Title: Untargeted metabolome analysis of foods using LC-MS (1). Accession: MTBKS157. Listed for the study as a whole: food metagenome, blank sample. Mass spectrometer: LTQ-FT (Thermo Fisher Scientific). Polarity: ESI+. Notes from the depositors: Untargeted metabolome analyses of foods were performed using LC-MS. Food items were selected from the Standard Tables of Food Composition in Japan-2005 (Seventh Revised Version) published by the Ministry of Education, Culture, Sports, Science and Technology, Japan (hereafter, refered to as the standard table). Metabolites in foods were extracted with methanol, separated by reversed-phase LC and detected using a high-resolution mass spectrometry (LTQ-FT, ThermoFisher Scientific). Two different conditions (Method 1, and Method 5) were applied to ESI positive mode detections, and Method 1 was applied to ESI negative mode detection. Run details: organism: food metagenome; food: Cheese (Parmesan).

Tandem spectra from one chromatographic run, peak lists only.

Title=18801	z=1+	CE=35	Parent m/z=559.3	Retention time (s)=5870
- 489.2 | 100
- 515.8 | 17
- 541.2 | 14
- 427.4 | 10
- 369.3 | 7
- 382.1 | 6
- 490.4 | 6
- 348.3 | 6
- 264.3 | 6
- 145.7 | 6
- 527.1 | 4
- 431.3 | 4
- 339.4 | 4
- 499.8 | 3

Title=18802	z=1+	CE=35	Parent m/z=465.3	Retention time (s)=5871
- 377.3 | 100
- 321.3 | 65
- 447.3 | 35
- 349.4 | 15
- 409.4 | 13
- 366.2 | 12
- 211.0 | 12
- 433.6 | 11
- 353.3 | 10
- 297.4 | 9
- 283.3 | 9
- 293.2 | 8
- 446.4 | 8
- 136.1 | 8

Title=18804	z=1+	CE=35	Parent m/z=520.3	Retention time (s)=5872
- 489.3 | 100
- 488.6 | 7
- 369.2 | 7
- 383.2 | 6
- 293.1 | 3

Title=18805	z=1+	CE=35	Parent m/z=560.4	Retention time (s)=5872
- 543.3 | 100
- 407.4 | 15
- 490.1 | 12
- 455.5 | 9
- 511.2 | 7
- 541.9 | 6
- 499.5 | 4
- 489.4 | 4
- 425.3 | 4
- 349.1 | 4
- 403.4 | 3
- 305.4 | 3
- 443.3 | 3
- 437.2 | 2

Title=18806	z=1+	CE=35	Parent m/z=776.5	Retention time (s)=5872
- 760.2 | 100
- 656.3 | 66
- 759.2 | 58
- 552.3 | 14
- 655.5 | 13
- 524.5 | 11
- 673.9 | 10
- 612.2 | 8
- 566.2 | 7
- 298.1 | 7
- 611.1 | 6
- 477.3 | 6
- 760.8 | 6
- 423.5 | 6

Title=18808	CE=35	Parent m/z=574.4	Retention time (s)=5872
- 407.3 | 100
- 425.3 | 82
- 490.3 | 62
- 543.3 | 49
- 489.5 | 43
- 556.4 | 30
- 443.4 | 26
- 423.7 | 25
- 379.5 | 22
- 442.8 | 22
- 263.1 | 21
- 421.6 | 18
- 337.1 | 14
- 257.3 | 11

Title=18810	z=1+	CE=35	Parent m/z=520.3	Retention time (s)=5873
- 489.2 | 100
- 369.1 | 9
- 383.2 | 4
- 293.1 | 3

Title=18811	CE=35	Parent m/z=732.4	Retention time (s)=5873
- 715.3 | 100
- 611.3 | 71
- 507.4 | 7
- 477.3 | 5
- 547.3 | 3
- 627.2 | 3

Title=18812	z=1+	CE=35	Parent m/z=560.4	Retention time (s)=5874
- 543.4 | 100
- 542.8 | 11
- 407.2 | 8
- 490.0 | 8
- 468.3 | 3
- 425.4 | 3
- 443.1 | 3
- 424.5 | 3
- 346.8 | 2
- 305.4 | 2
- 383.1 | 2

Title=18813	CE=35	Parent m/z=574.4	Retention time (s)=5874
- 407.4 | 100
- 425.3 | 81
- 490.1 | 60
- 556.2 | 39
- 543.0 | 14
- 539.6 | 14
- 500.9 | 13
- 528.3 | 10
- 454.2 | 9
- 337.5 | 9
- 262.8 | 8
- 441.4 | 7
- 331.4 | 7
- 397.1 | 7

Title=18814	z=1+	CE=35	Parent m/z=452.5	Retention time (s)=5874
- 312.4 | 100
- 313.5 | 18
- 310.4 | 18
- 434.3 | 15
- 421.0 | 4
- 435.2 | 3
- 184.2 | 3
- 298.5 | 2
- 388.4 | 2
- 408.2 | 2
- 212.3 | 2

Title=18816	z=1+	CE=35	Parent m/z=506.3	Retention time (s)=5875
- 489.1 | 100
- 488.5 | 30
- 460.3 | 8
- 369.3 | 6
- 462.4 | 5
- 156.7 | 5
- 452.8 | 5
- 449.8 | 5
- 352.7 | 4
- 450.6 | 4
- 280.1 | 4
- 389.0 | 4
- 303.3 | 4
- 295.0 | 4

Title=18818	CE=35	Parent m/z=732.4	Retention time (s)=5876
- 715.3 | 100
- 611.2 | 40
- 507.3 | 7
- 300.9 | 5
- 547.4 | 3
- 671.5 | 3
- 309.2 | 3
- 716.0 | 3
- 262.7 | 2

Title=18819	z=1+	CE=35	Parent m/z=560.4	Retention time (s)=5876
- 543.4 | 100
- 403.1 | 11
- 407.4 | 9
- 425.3 | 7
- 542.1 | 7
- 490.4 | 4
- 415.4 | 4
- 455.2 | 3
- 315.1 | 3
- 466.0 | 2
- 442.8 | 2
- 369.0 | 2
- 529.4 | 2
- 220.9 | 2

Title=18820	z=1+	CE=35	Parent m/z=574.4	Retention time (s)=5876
- 425.2 | 100
- 407.4 | 91
- 490.3 | 38
- 489.6 | 33
- 442.8 | 28
- 543.5 | 21
- 556.2 | 18
- 532.6 | 16
- 403.5 | 15
- 349.2 | 12
- 369.1 | 11
- 556.9 | 11
- 337.4 | 7
- 529.5 | 6

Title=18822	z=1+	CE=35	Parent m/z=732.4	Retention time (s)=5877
- 715.3 | 100
- 611.1 | 67
- 714.1 | 6
- 507.3 | 5
- 477.1 | 4
- 418.9 | 3
- 671.2 | 3
- 696.7 | 2
- 329.2 | 2
- 301.3 | 2
- 309.3 | 2
- 353.1 | 2

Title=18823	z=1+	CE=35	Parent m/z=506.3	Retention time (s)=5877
- 489.3 | 100
- 488.6 | 59
- 457.3 | 9
- 411.4 | 9
- 432.2 | 5
- 370.3 | 5
- 443.6 | 5
- 339.2 | 4
- 452.6 | 4
- 375.4 | 4
- 249.1 | 4
- 447.6 | 3
- 199.0 | 3
- 386.3 | 3

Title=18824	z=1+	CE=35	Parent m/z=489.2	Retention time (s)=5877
- 383.2 | 100
- 369.3 | 57
- 247.1 | 32
- 293.0 | 28
- 229.4 | 19
- 425.6 | 18
- 265.2 | 16
- 471.3 | 15
- 424.2 | 15
- 407.8 | 14
- 202.9 | 13
- 215.4 | 12
- 228.8 | 11
- 333.3 | 9

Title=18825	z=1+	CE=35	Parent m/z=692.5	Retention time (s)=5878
- 675.4 | 100
- 674.7 | 11
- 535.0 | 8
- 631.2 | 8
- 553.3 | 6
- 265.2 | 6
- 589.9 | 5
- 383.5 | 4
- 367.3 | 4
- 585.1 | 4
- 481.0 | 3
- 353.4 | 3
- 657.4 | 3
- 522.7 | 3

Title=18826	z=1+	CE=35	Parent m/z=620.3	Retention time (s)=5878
- 489.2 | 100
- 369.2 | 13
- 588.7 | 8
- 293.0 | 7
- 383.3 | 7
- 532.7 | 5
- 531.4 | 5
- 585.6 | 4
- 602.7 | 4
- 499.5 | 4
- 412.3 | 3
- 249.0 | 3
- 567.1 | 3
- 350.4 | 3

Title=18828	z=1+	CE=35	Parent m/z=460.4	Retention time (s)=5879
- 417.3 | 100
- 442.4 | 42
- 425.4 | 28
- 443.2 | 28
- 312.2 | 26
- 380.5 | 19
- 373.5 | 18
- 342.4 | 16
- 340.5 | 14
- 178.2 | 9
- 316.3 | 9
- 432.3 | 9
- 379.9 | 9
- 429.1 | 9

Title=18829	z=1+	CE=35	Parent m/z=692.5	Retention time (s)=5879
- 675.3 | 100
- 631.2 | 14
- 349.0 | 12
- 305.1 | 9
- 491.1 | 8
- 447.3 | 5
- 216.8 | 5
- 535.4 | 5
- 322.9 | 4
- 656.7 | 4
- 587.4 | 4
- 455.5 | 3
- 331.0 | 3
- 262.3 | 3

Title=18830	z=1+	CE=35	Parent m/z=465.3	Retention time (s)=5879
- 377.4 | 100
- 321.3 | 68
- 353.3 | 47
- 447.4 | 31
- 322.5 | 30
- 223.2 | 15
- 405.4 | 14
- 163.1 | 13
- 293.5 | 12
- 407.3 | 10
- 384.1 | 10
- 250.2 | 9
- 366.5 | 9
- 435.3 | 8

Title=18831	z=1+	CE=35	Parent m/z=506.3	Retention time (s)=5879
- 489.1 | 100
- 381.2 | 17
- 487.4 | 13
- 488.3 | 10
- 456.3 | 10
- 474.9 | 10
- 460.3 | 8
- 325.3 | 4
- 457.6 | 4
- 432.4 | 3
- 308.5 | 3
- 294.2 | 3
- 225.1 | 3
- 365.7 | 3

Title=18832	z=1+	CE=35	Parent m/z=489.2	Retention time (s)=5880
- 383.3 | 100
- 369.2 | 41
- 470.4 | 27
- 293.0 | 21
- 229.0 | 21
- 458.6 | 20
- 321.6 | 19
- 196.4 | 16
- 379.6 | 16
- 471.8 | 14
- 432.4 | 14
- 395.3 | 12
- 393.3 | 12
- 407.2 | 10

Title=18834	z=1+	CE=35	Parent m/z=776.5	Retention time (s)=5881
- 759.2 | 100
- 655.3 | 72
- 654.7 | 9
- 611.3 | 6
- 329.2 | 5
- 357.2 | 4
- 373.1 | 4
- 608.5 | 4
- 419.3 | 4
- 477.1 | 4
- 551.5 | 3
- 759.9 | 3
- 437.2 | 2
- 373.7 | 2

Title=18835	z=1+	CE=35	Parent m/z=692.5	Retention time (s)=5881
- 675.4 | 100
- 587.4 | 6
- 535.2 | 5
- 305.4 | 4
- 349.2 | 3
- 397.2 | 3
- 273.4 | 3
- 497.5 | 2
- 393.4 | 2
- 658.2 | 2
- 299.3 | 2

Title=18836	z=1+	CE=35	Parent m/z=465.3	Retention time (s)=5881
- 321.3 | 100
- 377.3 | 55
- 447.4 | 39
- 353.1 | 37
- 293.4 | 32
- 303.4 | 15
- 354.0 | 13
- 419.3 | 11
- 337.2 | 10
- 448.4 | 9
- 416.5 | 8
- 338.2 | 8
- 349.4 | 8
- 243.3 | 7

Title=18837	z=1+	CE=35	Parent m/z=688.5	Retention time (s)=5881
- 671.3 | 100
- 567.3 | 16
- 670.7 | 14
- 503.2 | 6
- 463.2 | 4
- 300.9 | 4
- 432.9 | 3
- 573.4 | 3
- 521.2 | 3
- 221.2 | 2
- 309.0 | 2
- 429.6 | 2
- 627.6 | 2

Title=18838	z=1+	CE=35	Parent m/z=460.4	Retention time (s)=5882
- 417.4 | 100
- 443.2 | 59
- 442.3 | 57
- 399.4 | 29
- 424.7 | 24
- 190.2 | 18
- 355.0 | 16
- 396.4 | 15
- 411.2 | 14
- 425.4 | 14
- 397.5 | 13
- 433.0 | 13
- 332.5 | 11
- 220.2 | 10

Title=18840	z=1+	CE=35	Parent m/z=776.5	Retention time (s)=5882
- 759.4 | 100
- 655.2 | 75
- 758.5 | 12
- 551.3 | 8
- 520.9 | 6
- 564.9 | 4
- 567.3 | 4
- 646.8 | 4
- 373.2 | 3
- 253.0 | 3
- 614.8 | 2
- 331.1 | 2
- 740.2 | 2
- 548.8 | 2

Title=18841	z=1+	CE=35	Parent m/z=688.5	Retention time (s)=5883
- 671.3 | 100
- 567.3 | 45
- 670.7 | 10
- 503.4 | 9
- 463.1 | 8
- 301.2 | 5
- 353.3 | 4
- 257.2 | 3
- 625.8 | 3
- 477.3 | 3
- 671.9 | 2
- 601.7 | 2

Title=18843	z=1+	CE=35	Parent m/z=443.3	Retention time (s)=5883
- 425.4 | 100
- 412.2 | 55
- 326.0 | 50
- 331.2 | 28
- 399.2 | 24
- 385.0 | 24
- 407.3 | 23
- 332.3 | 23
- 287.1 | 23
- 301.2 | 17
- 344.0 | 17
- 313.1 | 15
- 254.9 | 13
- 396.5 | 11

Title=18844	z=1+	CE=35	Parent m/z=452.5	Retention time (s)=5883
- 312.5 | 100
- 310.4 | 19
- 313.5 | 19
- 434.8 | 10
- 184.1 | 9
- 421.2 | 9
- 298.4 | 8
- 172.3 | 4
- 395.4 | 3
- 320.4 | 3
- 388.5 | 2
- 391.2 | 2
- 281.0 | 2
- 321.2 | 2

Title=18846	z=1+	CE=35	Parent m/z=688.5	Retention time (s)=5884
- 671.3 | 100
- 567.2 | 25
- 257.1 | 3
- 503.5 | 3
- 300.7 | 3
- 627.3 | 3
- 638.3 | 2

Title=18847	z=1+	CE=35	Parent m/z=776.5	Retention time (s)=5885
- 759.2 | 100
- 655.2 | 66
- 551.3 | 6
- 463.4 | 3
- 477.2 | 3
- 715.0 | 3
- 329.1 | 2

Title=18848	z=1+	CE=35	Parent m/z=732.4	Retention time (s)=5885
- 715.3 | 100
- 716.2 | 76
- 611.3 | 74
- 612.3 | 31
- 507.2 | 15
- 627.5 | 5
- 521.0 | 4
- 508.3 | 4
- 477.1 | 4
- 714.6 | 3
- 566.7 | 3
- 221.9 | 3
- 478.3 | 3
- 644.7 | 2

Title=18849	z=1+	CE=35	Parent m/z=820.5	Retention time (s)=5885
- 803.4 | 100
- 699.3 | 65
- 788.7 | 10
- 681.1 | 8
- 312.9 | 7
- 595.4 | 7
- 559.6 | 7
- 760.7 | 6
- 521.0 | 6
- 477.3 | 6
- 484.3 | 6
- 567.7 | 5
- 704.9 | 5
- 785.8 | 5

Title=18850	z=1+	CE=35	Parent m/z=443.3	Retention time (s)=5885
- 425.3 | 100
- 369.9 | 25
- 349.3 | 21
- 301.3 | 21
- 373.2 | 18
- 144.8 | 17
- 407.2 | 17
- 190.7 | 15
- 193.6 | 12
- 208.9 | 11
- 355.5 | 11
- 424.3 | 10
- 383.1 | 10
- 117.2 | 10

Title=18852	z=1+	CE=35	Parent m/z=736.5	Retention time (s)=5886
- 719.6 | 100
- 719.0 | 35
- 579.3 | 24
- 613.4 | 12
- 622.7 | 12
- 343.2 | 11
- 499.5 | 7
- 554.6 | 7
- 397.3 | 6
- 692.5 | 6
- 349.2 | 5
- 528.4 | 5
- 667.0 | 4
- 404.6 | 3

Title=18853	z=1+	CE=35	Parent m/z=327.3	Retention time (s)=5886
- 310.1 | 100
- 282.0 | 18
- 118.0 | 17
- 297.1 | 3

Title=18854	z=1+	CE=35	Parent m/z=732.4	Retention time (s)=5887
- 715.3 | 100
- 716.3 | 68
- 611.2 | 57
- 612.3 | 25
- 507.2 | 8
- 610.6 | 7
- 508.2 | 2
- 672.8 | 2
- 523.2 | 2

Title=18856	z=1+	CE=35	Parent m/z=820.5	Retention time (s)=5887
- 803.4 | 100
- 699.2 | 42
- 801.9 | 12
- 329.4 | 11
- 595.3 | 10
- 655.3 | 9
- 685.4 | 7
- 433.5 | 7
- 477.1 | 3
- 401.2 | 3
- 581.6 | 3
- 327.1 | 3
- 508.1 | 3
- 785.1 | 3

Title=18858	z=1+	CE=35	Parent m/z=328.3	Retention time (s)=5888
- 310.3 | 100
- 282.1 | 32
- 118.0 | 30
- 300.2 | 13
- 292.2 | 3
- 264.7 | 2
- 328.5 | 2

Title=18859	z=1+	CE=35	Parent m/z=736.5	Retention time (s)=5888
- 719.3 | 100
- 631.5 | 9
- 353.2 | 6
- 718.1 | 6
- 717.3 | 5
- 299.2 | 5
- 309.2 | 4
- 378.3 | 4
- 305.2 | 4
- 678.9 | 3
- 392.8 | 3
- 406.2 | 3
- 705.6 | 3
- 525.3 | 2

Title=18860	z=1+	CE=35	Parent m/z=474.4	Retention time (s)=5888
- 407.3 | 100
- 425.4 | 50
- 443.1 | 24
- 456.8 | 17
- 424.8 | 14
- 145.0 | 12
- 433.3 | 5
- 210.6 | 5
- 438.0 | 4
- 307.2 | 4
- 317.5 | 3
- 438.9 | 2
- 135.0 | 2

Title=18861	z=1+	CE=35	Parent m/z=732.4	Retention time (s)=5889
- 715.3 | 100
- 611.2 | 52
- 716.3 | 39
- 612.3 | 28
- 477.4 | 5
- 507.3 | 4
- 373.3 | 3
- 506.4 | 3
- 329.0 | 2
- 697.0 | 2

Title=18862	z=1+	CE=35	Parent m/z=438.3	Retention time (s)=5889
- 420.4 | 100
- 284.3 | 27
- 395.3 | 3
- 266.3 | 2

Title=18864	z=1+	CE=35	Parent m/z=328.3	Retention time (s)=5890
- 310.2 | 100
- 118.0 | 35
- 282.1 | 28
- 214.0 | 2

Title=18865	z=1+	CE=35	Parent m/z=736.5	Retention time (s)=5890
- 719.5 | 100
- 718.9 | 68
- 305.5 | 20
- 579.3 | 13
- 705.0 | 13
- 613.3 | 10
- 608.5 | 10
- 279.0 | 9
- 348.9 | 7
- 331.1 | 7
- 349.5 | 7
- 327.6 | 7
- 437.2 | 6
- 318.0 | 6

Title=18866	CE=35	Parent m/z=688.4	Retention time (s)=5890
- 671.3 | 100
- 567.3 | 41
- 301.3 | 3
- 309.2 | 3
- 653.2 | 2
- 503.4 | 2
- 583.3 | 2
- 397.2 | 2
- 539.2 | 2

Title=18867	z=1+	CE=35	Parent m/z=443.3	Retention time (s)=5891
- 407.4 | 100
- 305.5 | 59
- 425.6 | 52
- 425.0 | 34
- 383.3 | 31
- 385.6 | 22
- 412.5 | 21
- 250.1 | 19
- 380.4 | 18
- 207.1 | 16
- 285.2 | 14
- 190.8 | 11
- 341.5 | 10

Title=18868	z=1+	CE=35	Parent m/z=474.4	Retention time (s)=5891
- 407.4 | 100
- 425.4 | 87
- 442.8 | 23
- 456.5 | 15
- 329.3 | 10
- 337.5 | 10
- 309.4 | 9
- 280.3 | 5
- 398.1 | 5
- 455.4 | 4
- 343.0 | 4
- 438.9 | 3
- 173.2 | 3
- 433.1 | 3

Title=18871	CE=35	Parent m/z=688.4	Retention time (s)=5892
- 671.3 | 100
- 567.4 | 37
- 503.2 | 8
- 301.0 | 4
- 309.2 | 4
- 649.6 | 4
- 652.3 | 4
- 539.5 | 3
- 653.4 | 3
- 520.9 | 3
- 463.2 | 3
- 335.4 | 3
- 265.0 | 2
- 411.4 | 2

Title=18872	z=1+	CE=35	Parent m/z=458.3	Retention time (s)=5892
- 423.4 | 100
- 440.2 | 47
- 441.1 | 37
- 409.5 | 10
- 324.9 | 9
- 412.6 | 7
- 391.6 | 6
- 322.9 | 6
- 400.3 | 5
- 327.2 | 5
- 311.3 | 5
- 408.8 | 5
- 394.2 | 5
- 369.2 | 5

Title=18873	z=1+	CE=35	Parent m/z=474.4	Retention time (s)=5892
- 425.2 | 100
- 407.4 | 93
- 443.0 | 20
- 456.6 | 16
- 457.5 | 10
- 455.9 | 7
- 337.3 | 6
- 423.7 | 6
- 345.6 | 4
- 190.9 | 4
- 309.4 | 3
- 367.4 | 3
- 404.6 | 3
- 250.8 | 3

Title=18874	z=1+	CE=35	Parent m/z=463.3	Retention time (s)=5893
- 319.3 | 100
- 445.3 | 48
- 375.3 | 47
- 429.3 | 31
- 403.4 | 29
- 353.2 | 25
- 422.2 | 20
- 355.5 | 18
- 328.0 | 15
- 361.4 | 14
- 436.4 | 13
- 396.8 | 11
- 189.4 | 11
- 419.2 | 11

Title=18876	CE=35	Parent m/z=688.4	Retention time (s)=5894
- 671.2 | 100
- 567.4 | 36
- 566.7 | 6
- 463.2 | 5
- 300.9 | 4
- 583.4 | 3
- 353.0 | 3
- 627.3 | 3
- 221.0 | 2
- 503.3 | 2
- 669.6 | 2
- 305.4 | 2

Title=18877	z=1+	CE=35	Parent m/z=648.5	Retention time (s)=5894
- 631.4 | 100
- 630.7 | 7
- 309.4 | 7
- 491.2 | 6
- 586.7 | 3
- 587.5 | 3
- 622.6 | 3
- 437.1 | 3
- 312.9 | 3
- 234.9 | 2
- 506.7 | 2
- 353.3 | 2
- 481.5 | 2
- 592.4 | 2

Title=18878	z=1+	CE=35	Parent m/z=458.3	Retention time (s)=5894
- 423.4 | 100
- 441.3 | 54
- 440.7 | 30
- 409.2 | 12
- 391.3 | 10
- 271.2 | 7
- 314.2 | 7
- 245.3 | 6
- 429.5 | 6
- 414.7 | 6
- 270.1 | 4
- 315.1 | 4
- 353.5 | 4
- 207.1 | 4

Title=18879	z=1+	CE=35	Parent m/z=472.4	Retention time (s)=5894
- 423.4 | 100
- 455.3 | 19
- 454.5 | 16
- 353.5 | 12
- 315.5 | 4
- 417.5 | 3
- 441.3 | 2
- 323.2 | 2
- 255.2 | 2

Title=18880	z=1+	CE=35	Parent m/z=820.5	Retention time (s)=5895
- 699.3 | 100
- 803.3 | 72
- 567.3 | 17
- 672.3 | 16
- 802.7 | 14
- 268.8 | 13
- 648.7 | 13
- 801.5 | 12
- 521.0 | 10
- 477.6 | 9
- 492.9 | 8
- 784.4 | 8
- 689.3 | 7
- 530.6 | 7

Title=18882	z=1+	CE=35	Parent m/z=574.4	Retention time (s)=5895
- 425.3 | 100
- 407.4 | 98
- 443.1 | 29
- 556.3 | 25
- 337.3 | 17
- 424.6 | 17
- 305.4 | 12
- 543.4 | 12
- 213.0 | 12
- 503.9 | 10
- 423.3 | 10
- 515.9 | 8
- 367.7 | 7
- 530.3 | 7

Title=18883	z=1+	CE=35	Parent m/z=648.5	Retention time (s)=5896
- 631.4 | 100
- 630.7 | 16
- 491.4 | 8
- 305.3 | 7
- 629.9 | 7
- 221.1 | 6
- 514.3 | 4
- 499.4 | 4
- 587.4 | 4
- 261.6 | 4
- 349.1 | 4
- 265.1 | 3
- 581.2 | 3
- 331.2 | 3

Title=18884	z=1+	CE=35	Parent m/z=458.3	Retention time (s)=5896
- 423.4 | 100
- 441.1 | 43
- 327.3 | 6
- 381.4 | 5
- 418.9 | 4
- 409.3 | 4
- 353.5 | 4
- 430.5 | 3
- 159.2 | 3
- 301.3 | 3
- 429.3 | 3
- 275.0 | 3
- 399.4 | 3
- 317.6 | 3

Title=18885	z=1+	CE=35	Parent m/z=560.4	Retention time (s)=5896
- 543.4 | 100
- 407.4 | 26
- 542.8 | 17
- 425.5 | 16
- 403.2 | 8
- 305.3 | 7
- 337.3 | 6
- 424.7 | 5
- 529.5 | 4
- 512.4 | 4
- 423.3 | 3
- 431.4 | 3
- 273.3 | 3
- 341.1 | 3

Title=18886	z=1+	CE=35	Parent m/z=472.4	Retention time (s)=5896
- 423.4 | 100
- 455.3 | 19
- 353.3 | 9
- 454.4 | 8

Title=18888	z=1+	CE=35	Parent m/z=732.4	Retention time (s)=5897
- 715.3 | 100
- 611.3 | 62
- 507.3 | 7
- 523.1 | 3
- 329.3 | 3
- 551.1 | 3
- 583.0 | 2
- 643.6 | 2

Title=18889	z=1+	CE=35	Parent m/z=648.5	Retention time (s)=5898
- 631.5 | 100
- 630.8 | 30
- 305.3 | 7
- 543.2 | 6
- 531.3 | 5
- 348.9 | 5
- 437.2 | 4
- 364.1 | 4
- 367.3 | 4
- 491.3 | 3
- 421.1 | 2

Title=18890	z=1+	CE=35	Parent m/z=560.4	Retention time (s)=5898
- 543.3 | 100
- 425.3 | 22
- 511.1 | 6
- 407.4 | 6
- 442.6 | 5
- 349.0 | 5
- 403.2 | 4
- 493.4 | 3
- 524.3 | 3
- 515.7 | 3
- 309.4 | 2
- 524.9 | 2

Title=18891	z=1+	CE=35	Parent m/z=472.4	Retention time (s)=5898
- 423.5 | 100
- 455.3 | 22
- 454.4 | 12
- 353.2 | 11
- 441.4 | 3
- 426.5 | 2
- 437.2 | 2

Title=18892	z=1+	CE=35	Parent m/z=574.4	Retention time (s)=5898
- 407.4 | 100
- 425.2 | 95
- 555.4 | 21
- 556.1 | 19
- 542.0 | 18
- 263.3 | 17
- 543.4 | 15
- 557.5 | 14
- 337.9 | 14
- 424.1 | 12
- 290.2 | 11
- 524.6 | 9
- 337.0 | 7
- 538.7 | 6

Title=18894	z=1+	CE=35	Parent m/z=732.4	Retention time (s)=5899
- 715.4 | 100
- 611.3 | 88
- 714.8 | 13
- 507.3 | 6
- 714.1 | 4
- 253.1 | 4
- 627.3 | 4
- 503.5 | 3
- 308.9 | 3
- 505.3 | 2
- 459.4 | 2
- 477.5 | 2
- 567.5 | 2

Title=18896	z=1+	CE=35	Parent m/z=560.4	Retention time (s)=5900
- 543.4 | 100
- 425.6 | 21
- 407.5 | 17
- 542.5 | 15
- 442.9 | 13
- 525.1 | 11
- 403.1 | 10
- 423.2 | 6
- 545.2 | 5
- 496.4 | 5
- 245.2 | 4
- 458.4 | 4
- 365.5 | 4
- 429.3 | 3

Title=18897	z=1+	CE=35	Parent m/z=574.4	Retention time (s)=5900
- 407.3 | 100
- 425.5 | 83
- 556.2 | 34
- 543.5 | 27
- 424.2 | 26
- 436.5 | 24
- 443.0 | 23
- 486.7 | 20
- 525.6 | 16
- 457.6 | 15
- 256.4 | 11
- 538.5 | 10
- 337.1 | 10
- 392.6 | 9

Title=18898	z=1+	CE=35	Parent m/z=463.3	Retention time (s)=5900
- 375.3 | 100
- 319.3 | 95
- 445.0 | 15
- 313.8 | 11
- 347.3 | 10
- 320.4 | 9
- 335.3 | 7
- 418.6 | 6
- 281.1 | 6
- 421.6 | 5
- 339.2 | 5
- 388.1 | 5
- 223.4 | 5
- 358.4 | 5

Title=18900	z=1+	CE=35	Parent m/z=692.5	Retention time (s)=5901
- 675.3 | 100
- 464.5 | 10
- 586.5 | 9
- 305.5 | 9
- 462.7 | 9
- 535.2 | 8
- 499.9 | 7
- 452.2 | 7
- 445.5 | 6
- 309.3 | 5
- 587.4 | 4
- 631.4 | 4
- 240.4 | 4
- 435.7 | 4

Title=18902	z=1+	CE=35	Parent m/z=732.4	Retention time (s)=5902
- 611.2 | 100
- 715.2 | 95
- 507.1 | 10
- 477.4 | 6
- 372.8 | 4
- 376.1 | 3
- 567.2 | 2
- 609.1 | 2
- 660.6 | 2
- 674.9 | 2
- 417.4 | 2
- 626.9 | 2
- 645.6 | 2

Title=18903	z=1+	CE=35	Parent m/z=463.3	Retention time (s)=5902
- 375.3 | 100
- 319.2 | 69
- 376.3 | 11
- 445.0 | 10
- 320.2 | 9
- 445.6 | 8
- 400.8 | 8
- 405.4 | 8
- 291.2 | 8
- 347.6 | 7
- 236.2 | 7
- 321.9 | 6
- 340.0 | 6
- 317.4 | 6

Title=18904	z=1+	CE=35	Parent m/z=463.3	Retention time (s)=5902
- 377.3 | 100
- 321.2 | 86
- 293.2 | 36
- 401.6 | 33
- 232.3 | 29
- 448.1 | 23
- 446.7 | 19
- 320.2 | 14
- 429.3 | 14
- 437.4 | 13
- 424.4 | 12
- 265.3 | 12
- 350.3 | 10
- 285.2 | 10

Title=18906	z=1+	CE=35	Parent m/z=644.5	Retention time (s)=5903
- 627.3 | 100
- 523.3 | 23
- 419.2 | 7
- 583.4 | 5
- 301.2 | 4
- 221.0 | 3
- 353.0 | 3
- 265.2 | 3
- 459.5 | 2
- 522.7 | 2
- 309.2 | 2

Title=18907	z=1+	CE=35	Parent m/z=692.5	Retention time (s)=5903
- 675.4 | 100
- 674.8 | 11
- 304.9 | 10
- 535.3 | 7
- 261.0 | 5
- 613.5 | 4
- 647.8 | 4
- 315.0 | 3
- 641.1 | 3
- 369.4 | 3
- 618.5 | 2
- 397.2 | 2

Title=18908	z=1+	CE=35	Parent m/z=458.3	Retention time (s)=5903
- 417.3 | 100
- 441.9 | 19
- 425.1 | 14
- 442.8 | 13
- 306.4 | 8
- 273.3 | 6
- 240.1 | 5
- 428.4 | 5
- 411.6 | 4
- 414.4 | 4
- 252.9 | 4
- 233.1 | 4
- 402.3 | 4
- 354.4 | 3

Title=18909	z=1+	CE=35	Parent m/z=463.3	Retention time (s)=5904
- 377.5 | 100
- 321.3 | 65
- 447.3 | 23
- 277.1 | 19
- 353.4 | 17
- 405.4 | 16
- 423.9 | 12
- 407.2 | 11
- 194.1 | 11
- 293.1 | 10
- 334.4 | 9
- 319.3 | 7
- 436.8 | 6
- 247.4 | 6

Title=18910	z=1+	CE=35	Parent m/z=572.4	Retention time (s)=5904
- 423.4 | 100
- 554.1 | 14
- 353.3 | 6
- 292.8 | 5
- 441.1 | 5
- 453.0 | 3
- 554.8 | 3
- 391.7 | 3
- 540.6 | 3
- 541.4 | 2
- 505.1 | 2
- 283.4 | 2
- 536.8 | 2

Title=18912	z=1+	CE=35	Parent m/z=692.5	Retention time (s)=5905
- 675.4 | 100
- 674.7 | 35
- 603.9 | 7
- 535.4 | 6
- 595.3 | 5
- 349.3 | 4
- 353.2 | 4
- 467.7 | 4
- 587.3 | 4
- 550.7 | 4
- 281.4 | 3
- 289.5 | 3
- 305.2 | 3
- 253.1 | 3

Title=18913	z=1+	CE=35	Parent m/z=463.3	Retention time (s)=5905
- 377.4 | 100
- 447.0 | 58
- 447.7 | 52
- 421.4 | 33
- 321.2 | 32
- 224.3 | 28
- 431.1 | 20
- 354.4 | 19
- 430.0 | 18
- 376.8 | 17
- 422.4 | 17
- 227.0 | 15
- 273.2 | 13
- 351.4 | 13

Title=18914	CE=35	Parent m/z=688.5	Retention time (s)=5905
- 671.3 | 100
- 567.3 | 71
- 669.9 | 7
- 463.3 | 5
- 300.9 | 2
- 373.2 | 2

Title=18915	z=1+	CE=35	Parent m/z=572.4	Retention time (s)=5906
- 423.4 | 100
- 554.1 | 16
- 353.2 | 6
- 555.5 | 4
- 497.4 | 3
- 504.6 | 3
- 537.6 | 3
- 505.3 | 2
- 441.2 | 2

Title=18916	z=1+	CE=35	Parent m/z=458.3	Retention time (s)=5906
- 417.3 | 100
- 411.4 | 32
- 443.2 | 30
- 442.5 | 25
- 397.3 | 17
- 441.4 | 9
- 285.4 | 7
- 425.5 | 6
- 299.2 | 5
- 399.3 | 5
- 255.2 | 5
- 393.3 | 5
- 429.4 | 4
- 336.9 | 4

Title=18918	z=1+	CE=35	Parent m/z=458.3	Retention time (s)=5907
- 417.3 | 100
- 443.3 | 31
- 284.2 | 26
- 347.0 | 22
- 333.0 | 20
- 427.9 | 13
- 268.2 | 9
- 401.3 | 9
- 397.3 | 8
- 289.0 | 7
- 442.3 | 7
- 312.2 | 6
- 315.1 | 5
- 429.4 | 5
